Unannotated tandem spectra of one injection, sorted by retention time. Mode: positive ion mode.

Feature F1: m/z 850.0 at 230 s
850.0=27.6%
809.0=12.1%
808.9=2.8%
808.0=100.0%
807.9=3.6%
807.8=3.1%
807.0=2.8%
797.7=3.3%
787.9=3.3%
761.1=3.5%
729.4=2.7%
694.0=3.1%
676.0=7.1%
670.8=3.9%
656.0=3.8%
638.7=3.0%
598.4=3.1%
584.0=5.3%
564.0=3.7%
544.0=6.4%
532.1=3.8%
452.0=4.2%
319.9=6.4%
296.9=3.0%
247.9=2.7%
228.0=2.8%
218.0=2.8%
137.1=3.9%

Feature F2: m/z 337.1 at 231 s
337.1=100.0%
337.0=13.4%
337.0=6.5%
301.1=6.5%
296.9=7.7%
294.9=8.8%
294.2=6.0%
285.2=7.7%
274.9=5.7%
274.0=8.2%
271.9=6.2%
266.0=6.8%
265.1=5.7%
257.0=12.8%
255.9=5.7%
246.0=7.7%
240.8=6.2%
226.0=9.9%
224.9=5.4%
220.0=7.4%
219.1=6.5%
218.1=5.7%
207.1=9.4%
201.3=8.8%
201.1=7.1%
151.1=8.5%
149.0=5.4%
81.1=7.4%

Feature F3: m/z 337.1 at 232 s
337.1=100.0%
337.1=8.8%
335.2=16.2%
335.1=5.3%
333.1=5.8%
319.3=4.3%
319.2=7.7%
317.2=4.9%
314.0=6.8%
313.1=4.5%
307.0=7.0%
305.0=5.6%
292.0=3.8%
289.0=8.5%
284.9=5.6%
272.2=4.9%
243.5=4.5%
223.0=4.7%
193.0=5.8%
185.0=4.9%
181.6=6.4%
180.0=7.0%
151.1=4.3%
149.1=4.5%
149.0=4.7%
138.9=4.9%
136.0=6.8%
104.3=7.3%

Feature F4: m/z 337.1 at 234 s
337.1=100.0%
335.2=9.2%
330.9=13.0%
317.0=8.4%
314.0=5.5%
304.0=11.8%
283.1=7.6%
277.1=8.4%
273.0=15.6%
267.5=15.1%
260.9=7.6%
247.0=12.2%
239.0=6.7%
221.0=13.4%
210.9=16.8%
207.5=7.6%
189.9=12.6%
131.0=11.8%
111.1=13.4%

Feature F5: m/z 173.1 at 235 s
173.1=41.0%
173.0=4.8%
170.0=15.7%
168.0=5.6%
168.0=7.5%
163.0=6.7%
162.0=11.6%
151.0=13.4%
150.0=100.0%
149.9=21.6%
132.0=6.7%
131.9=15.3%

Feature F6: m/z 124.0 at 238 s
124.1=53.1%
124.0=100.0%
80.1=12.6%

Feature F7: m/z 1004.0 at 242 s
945.0=26.5%
944.3=6.9%
944.0=100.0%
937.9=7.5%
922.0=11.5%
833.8=9.7%
801.4=9.0%
772.7=6.5%
726.7=10.0%
707.4=12.8%
665.0=6.5%
611.0=10.0%
590.8=7.5%
529.9=9.7%
524.8=6.9%
521.1=10.3%
512.0=6.9%
482.2=6.5%
471.9=7.8%
456.9=6.5%
425.6=10.3%
402.9=6.9%
348.0=7.5%
343.4=7.8%
333.1=7.2%
233.1=11.5%
151.1=7.5%
83.0=6.5%

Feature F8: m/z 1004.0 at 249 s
962.0=6.9%
945.0=11.4%
944.0=100.0%
943.9=7.8%
841.8=9.0%
830.6=6.9%
814.6=9.6%
758.8=9.3%
755.9=7.2%
751.4=8.1%
726.1=7.2%
720.5=7.5%
699.6=9.3%
640.9=10.5%
631.6=6.6%
584.0=8.7%
581.9=6.9%
581.1=6.9%
578.9=9.6%
566.0=7.5%
484.0=7.2%
475.6=10.2%
426.9=7.5%
344.9=8.7%
344.0=8.4%
321.8=7.8%
297.0=6.6%
268.2=8.1%

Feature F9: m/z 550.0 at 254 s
535.5=11.1%
532.0=14.7%
528.0=15.5%
527.5=48.0%
527.0=100.0%
526.9=13.1%
526.5=30.2%
526.0=11.9%
519.5=12.7%
476.9=9.9%
470.8=13.9%
469.1=9.9%
397.1=9.5%
380.9=9.9%
362.9=13.5%
360.0=12.7%
339.0=9.5%
337.1=10.3%
337.0=10.3%
321.9=13.1%
320.5=10.3%
313.9=11.9%
249.0=13.9%
212.0=12.3%
199.9=9.9%
189.0=10.3%
166.9=11.9%
149.0=11.1%

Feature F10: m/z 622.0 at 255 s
622.0=100.0%
621.9=4.3%
621.6=3.4%
569.9=3.9%
549.1=4.1%
540.0=12.7%
536.0=3.4%
525.0=3.4%
475.9=3.4%
456.0=5.3%
435.9=3.9%
424.6=3.7%
394.0=13.8%
374.0=6.6%
372.0=4.8%
330.0=3.8%
311.9=4.5%
291.4=3.7%
286.0=3.4%
271.0=3.7%
270.9=3.8%
254.9=5.3%
247.9=8.0%
243.9=4.4%
221.0=3.3%
209.2=3.9%
208.9=3.7%
167.9=3.6%

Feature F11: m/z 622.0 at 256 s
622.0=100.0%
601.2=3.2%
576.0=3.0%
549.2=2.7%
541.0=2.7%
540.0=13.5%
533.9=2.9%
524.0=3.7%
521.0=3.5%
519.0=3.5%
482.9=3.0%
468.7=3.0%
458.4=4.0%
425.7=2.5%
414.0=3.5%
407.1=3.2%
396.0=3.3%
379.6=3.2%
274.9=3.7%
269.9=9.9%
261.2=2.5%
252.9=3.2%
248.8=3.0%
247.0=3.9%
245.9=2.9%
212.9=2.5%
187.0=2.8%
125.0=4.5%

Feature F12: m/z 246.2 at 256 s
246.2=100.0%
246.2=11.1%
228.2=8.1%
225.0=5.1%
224.6=19.2%
222.9=10.6%
201.0=8.1%
178.0=11.1%
149.1=13.2%
148.9=8.9%
137.1=8.9%
115.0=12.8%
101.0=14.5%
99.0=10.2%
87.0=8.9%

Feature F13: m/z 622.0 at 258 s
622.0=100.0%
621.9=6.2%
580.1=4.1%
558.0=6.2%
540.0=14.7%
510.7=4.7%
500.0=4.0%
491.0=3.8%
479.0=3.8%
478.0=4.7%
476.0=4.0%
470.5=7.3%
456.0=4.6%
438.5=4.5%
427.0=4.3%
395.3=3.8%
394.0=3.7%
359.0=4.7%
334.9=4.7%
331.9=8.0%
281.5=4.6%
281.4=4.0%
251.1=4.6%
250.0=4.1%
247.9=4.5%
245.9=4.8%
210.9=4.5%
150.6=4.2%

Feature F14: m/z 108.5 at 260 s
99.7=4.6%
98.5=100.0%
98.0=19.8%
94.8=13.0%
94.0=9.2%
89.5=9.9%
88.5=9.9%
87.0=27.5%

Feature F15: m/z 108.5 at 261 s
106.5=12.9%
99.5=7.0%
99.0=7.5%
98.5=100.0%
96.0=5.1%
87.0=15.6%

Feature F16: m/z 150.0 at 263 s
150.1=6.9%
150.1=13.1%
150.0=100.0%
149.9=7.7%
148.0=12.8%
132.0=15.7%
128.0=12.8%
123.0=9.1%
105.0=12.4%

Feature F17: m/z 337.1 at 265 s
337.1=100.0%
337.1=7.6%
335.2=6.0%
334.5=7.9%
334.1=5.3%
331.2=10.9%
330.9=6.0%
330.4=8.7%
319.3=14.3%
319.0=8.7%
313.2=24.1%
297.0=13.6%
278.2=6.8%
278.0=16.2%
276.1=7.6%
275.2=9.8%
272.1=8.3%
262.5=15.5%
259.0=6.0%
255.1=10.9%
248.9=7.2%
248.1=12.1%
212.9=6.4%
197.0=10.6%
151.0=8.3%
137.0=11.7%
123.1=8.3%
79.1=10.2%

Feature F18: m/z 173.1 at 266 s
173.1=56.9%
168.1=9.0%
167.0=7.7%
154.1=7.1%
151.0=10.3%
150.0=100.0%
149.9=7.1%
149.0=12.2%
149.0=8.4%
132.0=22.2%
130.0=4.5%
126.0=8.4%
122.0=14.8%
117.6=10.3%
85.0=9.6%

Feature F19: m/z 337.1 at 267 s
337.2=8.7%
337.1=100.0%
337.0=9.1%
332.2=18.3%
331.2=28.2%
331.0=7.5%
328.1=10.4%
319.3=9.1%
316.1=20.8%
313.2=7.5%
301.0=12.0%
299.5=12.5%
286.1=7.5%
284.1=9.5%
277.0=11.2%
275.0=5.0%
274.9=5.0%
258.0=10.8%
239.0=8.7%
238.9=9.1%
235.0=10.4%
229.1=9.5%
193.5=10.4%
193.1=8.7%
176.9=8.7%
158.9=7.9%
151.0=6.6%
147.0=8.3%

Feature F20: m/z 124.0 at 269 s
124.4=7.0%
124.1=29.8%
124.0=100.0%
116.0=9.3%
85.0=11.6%

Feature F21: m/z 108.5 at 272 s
108.9=7.9%
108.4=4.3%
98.6=8.4%
98.5=100.0%
96.0=14.9%
90.9=3.5%
89.5=8.4%
87.0=19.0%
87.0=8.4%

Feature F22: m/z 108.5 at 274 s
105.8=7.8%
105.0=8.6%
99.9=3.8%
98.5=100.0%
97.5=14.6%
90.9=5.9%
90.0=9.2%
87.0=22.9%

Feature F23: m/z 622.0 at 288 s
622.0=100.0%
618.2=3.9%
542.8=5.1%
541.0=4.3%
540.0=14.5%
521.3=3.3%
520.0=3.3%
519.4=3.1%
478.0=5.7%
476.0=5.2%
417.7=3.8%
416.0=3.2%
414.0=4.6%
409.6=4.6%
354.0=3.1%
350.9=3.1%
337.2=3.0%
311.3=3.0%
292.9=3.3%
288.0=4.6%
286.0=3.7%
267.9=4.6%
252.9=3.0%
246.9=4.1%
237.0=2.9%
232.9=3.3%
229.0=3.6%
136.9=3.0%

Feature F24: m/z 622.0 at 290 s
622.0=100.0%
600.5=3.5%
598.5=4.6%
540.0=13.6%
538.4=4.2%
538.0=3.6%
503.0=3.2%
476.9=3.2%
458.0=7.1%
456.0=6.2%
401.9=3.2%
395.0=4.1%
394.0=4.6%
374.9=5.1%
350.9=3.4%
334.9=3.4%
332.0=6.7%
330.0=4.0%
312.9=4.2%
311.9=5.0%
302.9=5.4%
295.0=3.4%
246.9=4.0%
245.9=7.6%
223.9=3.5%
205.0=3.1%
168.0=4.1%
156.3=4.2%

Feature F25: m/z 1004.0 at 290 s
989.5=11.4%
956.1=9.4%
945.0=21.7%
944.0=100.0%
874.8=8.7%
858.6=9.8%
840.3=11.4%
806.4=10.6%
802.8=9.1%
798.8=8.7%
785.7=11.0%
772.2=8.3%
761.7=16.1%
718.8=8.3%
696.9=9.1%
637.5=10.6%
602.0=14.2%
589.9=8.7%
583.9=13.4%
567.1=8.7%
429.9=9.4%
409.0=13.0%
407.0=10.2%
286.9=10.6%
268.9=12.6%
247.1=9.1%
183.1=8.7%
80.9=8.3%

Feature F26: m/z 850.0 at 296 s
850.0=21.8%
850.0=3.9%
847.0=3.9%
809.0=15.5%
808.5=3.5%
808.0=100.0%
807.9=3.5%
789.7=4.1%
762.8=4.0%
694.0=4.6%
676.0=8.8%
656.0=3.7%
636.0=4.1%
565.0=3.7%
564.2=4.3%
564.0=7.6%
544.0=4.2%
442.2=3.4%
360.1=5.1%
351.0=4.0%
339.9=3.6%
338.0=3.9%
294.9=4.1%
257.0=3.4%
241.9=3.3%
237.0=3.3%
172.0=4.0%
163.0=5.4%

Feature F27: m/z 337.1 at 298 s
337.2=9.5%
337.2=17.4%
337.1=100.0%
335.2=18.7%
334.7=14.1%
333.2=9.1%
331.2=13.3%
331.1=8.7%
327.2=9.5%
323.6=13.7%
313.2=10.0%
313.2=9.1%
313.0=7.9%
310.2=8.7%
300.9=10.8%
299.2=11.6%
299.0=11.6%
297.0=9.1%
294.0=13.3%
270.9=11.6%
270.0=9.1%
255.0=14.1%
243.0=12.9%
232.9=8.7%
223.5=12.5%
193.0=8.7%
159.4=8.3%
159.2=7.9%

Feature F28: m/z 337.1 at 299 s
337.1=100.0%
335.4=9.4%
335.2=15.0%
335.2=9.1%
316.9=11.4%
315.2=10.2%
307.0=12.2%
299.0=8.7%
295.0=9.4%
294.2=13.8%
289.4=14.2%
283.1=8.7%
265.7=8.3%
262.9=9.1%
255.5=11.0%
249.0=9.1%
244.9=11.8%
240.0=11.8%
217.5=10.6%
190.9=9.8%
189.9=10.6%
173.0=9.4%
130.1=10.2%
130.0=8.7%
129.0=9.8%
126.1=10.6%
113.5=11.8%
95.1=12.2%

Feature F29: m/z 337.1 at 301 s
337.3=5.1%
337.1=100.0%
336.9=10.5%
335.2=4.3%
331.2=4.7%
319.3=5.1%
317.2=13.6%
317.0=7.8%
312.9=6.6%
308.9=12.8%
297.0=10.5%
294.9=9.3%
294.9=8.2%
291.2=10.5%
261.0=8.6%
250.5=9.7%
245.1=5.4%
232.1=6.2%
230.9=9.3%
213.0=6.6%
189.0=13.6%
151.1=7.4%
100.0=10.9%

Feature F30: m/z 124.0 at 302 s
124.1=35.3%
124.0=100.0%
85.0=16.7%

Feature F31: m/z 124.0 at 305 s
124.1=12.0%
124.0=100.0%
103.5=16.4%
103.5=9.6%
101.0=6.8%
96.0=9.2%
88.0=4.8%
83.0=8.4%

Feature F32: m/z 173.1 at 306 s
173.1=100.0%
173.1=18.1%
168.0=7.4%
168.0=9.0%
159.0=7.4%
156.0=6.2%
150.0=68.7%
150.0=7.6%
149.9=8.6%
144.0=4.5%
133.0=7.4%
132.9=3.1%
132.0=13.1%
131.9=12.4%
130.9=5.0%
122.0=4.3%
121.0=6.7%
120.3=6.9%
105.0=5.2%
85.0=6.2%

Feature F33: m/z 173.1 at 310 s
173.1=100.0%
173.0=12.2%
168.0=10.3%
168.0=9.2%
167.1=11.4%
155.0=7.8%
151.9=7.0%
151.0=10.0%
150.0=55.4%
150.0=10.0%
149.9=25.5%
149.0=10.3%
134.0=4.4%
132.0=11.4%
131.9=14.8%
130.0=5.9%
130.0=5.5%
126.0=8.9%
125.0=5.5%
122.0=7.4%
99.0=4.8%
85.0=7.0%

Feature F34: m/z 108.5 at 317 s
108.5=11.6%
106.5=11.6%
106.0=13.3%
105.1=5.4%
98.5=100.0%
97.5=41.1%
96.0=20.3%
95.0=10.8%
87.0=6.6%
85.9=7.5%

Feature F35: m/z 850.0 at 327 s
850.0=35.0%
809.0=19.6%
808.0=100.0%
807.9=9.5%
807.9=7.1%
807.7=5.8%
727.1=6.0%
676.0=12.1%
666.6=5.6%
613.4=6.1%
584.0=4.8%
575.2=5.8%
524.6=4.8%
524.0=6.3%
509.2=6.0%
496.7=6.0%
472.0=8.0%
398.1=5.0%
350.9=5.2%
341.9=6.3%
311.2=4.8%
298.8=4.8%
256.3=4.8%
245.9=8.2%
238.0=5.2%
236.9=7.6%
220.9=5.0%
181.1=4.8%

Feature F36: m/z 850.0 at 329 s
850.1=66.7%
850.0=5.8%
841.7=4.4%
810.0=5.3%
809.0=20.3%
808.0=100.0%
807.9=8.1%
807.9=7.4%
755.0=5.9%
744.5=5.3%
676.0=18.1%
664.9=5.6%
656.0=6.4%
564.0=7.7%
544.0=4.6%
454.5=5.1%
452.0=5.1%
431.9=4.4%
361.0=4.8%
339.9=5.6%
333.0=5.3%
319.9=7.3%
273.1=4.8%
257.0=4.8%
255.0=6.8%
245.9=4.8%
135.0=4.6%
82.9=4.3%

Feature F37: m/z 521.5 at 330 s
508.0=18.6%
507.6=11.3%
507.5=100.0%
498.5=16.2%
495.2=12.3%
487.5=15.7%
451.2=12.3%
445.0=13.2%
442.3=11.3%
433.9=15.7%
406.1=14.2%
401.3=13.7%
399.0=10.8%
390.6=14.7%
387.4=16.7%
386.5=16.2%
373.9=13.7%
371.0=12.7%
339.9=11.3%
307.2=12.3%
302.0=14.7%
294.0=12.7%
264.0=11.8%
246.9=10.8%
216.4=12.7%
173.1=13.2%
163.0=12.7%
143.6=14.7%

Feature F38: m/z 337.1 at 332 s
337.1=100.0%
337.0=9.2%
335.2=11.5%
335.0=10.1%
332.8=7.8%
323.5=10.6%
313.9=10.6%
302.0=11.5%
289.2=9.2%
287.0=10.1%
285.0=9.7%
283.0=15.7%
268.4=11.5%
262.9=8.3%
255.0=9.2%
253.5=13.8%
251.9=7.8%
234.9=6.9%
229.0=13.8%
224.9=9.2%
207.1=10.6%
183.5=12.4%
167.9=14.7%
164.9=9.2%
161.9=8.8%
158.9=10.1%
157.9=8.8%
143.0=18.0%

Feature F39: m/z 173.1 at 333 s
173.1=50.9%
173.0=10.2%
169.9=9.1%
168.0=12.5%
161.5=13.2%
158.5=10.2%
150.3=5.7%
150.0=100.0%
149.9=20.8%
149.5=4.2%
140.0=12.1%
131.9=7.9%
126.9=9.8%
122.0=8.7%
103.0=8.7%

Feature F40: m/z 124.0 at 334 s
124.1=22.3%
124.0=100.0%
124.0=30.4%
109.0=23.2%
106.0=22.3%
95.1=17.0%
85.0=29.5%

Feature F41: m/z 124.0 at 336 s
124.1=79.7%
124.0=100.0%
114.0=32.6%
85.0=24.7%
80.0=29.2%

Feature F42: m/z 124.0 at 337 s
124.1=21.9%
124.0=100.0%
114.0=7.8%
112.0=6.4%
85.0=12.2%

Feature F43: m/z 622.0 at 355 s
622.4=4.7%
622.0=100.0%
622.0=6.6%
621.9=5.4%
617.3=3.1%
599.1=4.1%
584.2=4.8%
558.0=5.7%
555.0=3.6%
540.0=10.9%
476.0=5.7%
456.0=4.1%
451.0=3.5%
387.2=3.0%
383.0=4.6%
352.0=3.1%
334.0=3.0%
331.9=3.9%
301.9=3.7%
296.9=3.0%
292.9=3.5%
286.0=3.4%
269.9=3.5%
264.0=3.5%
247.9=3.0%
218.0=3.0%
205.0=3.1%
201.2=3.1%

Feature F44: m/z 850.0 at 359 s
850.1=44.4%
849.9=7.5%
809.0=39.7%
808.0=100.0%
807.9=8.0%
775.9=6.2%
726.9=4.6%
675.9=4.7%
659.9=4.2%
584.0=10.0%
548.5=4.7%
521.8=4.9%
515.9=4.2%
452.0=6.7%
428.0=4.1%
416.9=4.9%
385.1=4.1%
383.0=4.7%
363.9=4.6%
360.9=4.1%
356.1=7.4%
339.9=4.2%
273.0=4.6%
245.9=6.2%
237.0=4.2%
170.0=5.7%
143.1=5.2%
136.9=4.2%

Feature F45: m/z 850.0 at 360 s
850.0=44.0%
850.0=5.5%
848.5=4.8%
834.6=7.5%
810.0=5.0%
809.0=35.2%
808.0=100.0%
739.0=5.3%
730.8=4.8%
678.4=5.5%
677.0=6.0%
655.9=5.5%
653.3=5.1%
622.0=8.5%
578.7=4.7%
564.0=7.5%
544.9=5.3%
544.0=7.6%
527.6=4.7%
451.9=5.5%
392.6=5.1%
359.8=6.0%
352.2=4.7%
303.8=4.8%
297.2=5.5%
245.9=5.3%
228.0=5.3%
86.1=5.8%

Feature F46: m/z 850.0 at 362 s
850.0=25.2%
849.7=4.0%
810.0=5.0%
809.0=13.0%
808.0=100.0%
807.9=7.9%
807.8=5.3%
799.3=9.3%
756.3=5.5%
713.8=5.8%
696.9=5.3%
685.4=4.6%
676.0=6.3%
655.5=4.0%
589.4=3.7%
544.0=7.9%
541.5=4.9%
516.0=4.9%
472.0=3.8%
448.4=4.9%
374.9=3.7%
368.0=3.8%
355.2=3.7%
325.5=4.6%
319.9=3.8%
272.0=5.0%
266.9=5.5%
129.1=4.1%

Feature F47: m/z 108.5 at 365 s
104.0=11.5%
99.0=9.6%
98.7=6.4%
98.5=100.0%
97.5=11.2%
96.0=15.1%
90.9=5.1%
87.0=43.9%

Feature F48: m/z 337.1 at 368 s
337.2=16.0%
337.1=100.0%
334.9=5.7%
331.2=9.6%
331.1=10.0%
324.6=9.6%
321.2=8.2%
319.4=5.0%
317.2=9.6%
314.5=3.9%
314.2=6.4%
313.2=12.1%
302.0=7.5%
295.2=6.4%
284.6=10.3%
276.9=8.9%
275.7=10.0%
260.6=9.6%
251.1=5.0%
248.9=6.0%
247.0=7.5%
229.0=8.2%
223.1=7.5%
202.0=7.5%
189.0=6.8%
161.1=8.5%
147.0=8.2%
123.1=6.8%

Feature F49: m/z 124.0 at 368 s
124.1=55.7%
124.0=100.0%
114.0=8.4%
85.0=13.2%

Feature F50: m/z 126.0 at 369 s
126.0=7.3%
124.0=25.1%
121.0=11.7%
112.5=15.0%
104.5=14.6%
103.2=7.3%
103.0=6.5%
101.0=11.3%
85.0=100.0%

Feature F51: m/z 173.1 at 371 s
173.1=51.6%
173.0=7.6%
168.0=10.2%
162.1=12.9%
157.0=9.3%
153.9=6.2%
150.0=100.0%
150.0=11.1%
149.9=21.3%
149.0=8.0%
133.9=10.2%
132.0=37.3%
131.9=22.7%
130.1=7.6%
122.0=4.9%
110.0=12.0%

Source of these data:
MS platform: maXis
Sample: run type: blank
Study: CalTech murine model autism study
MassIVE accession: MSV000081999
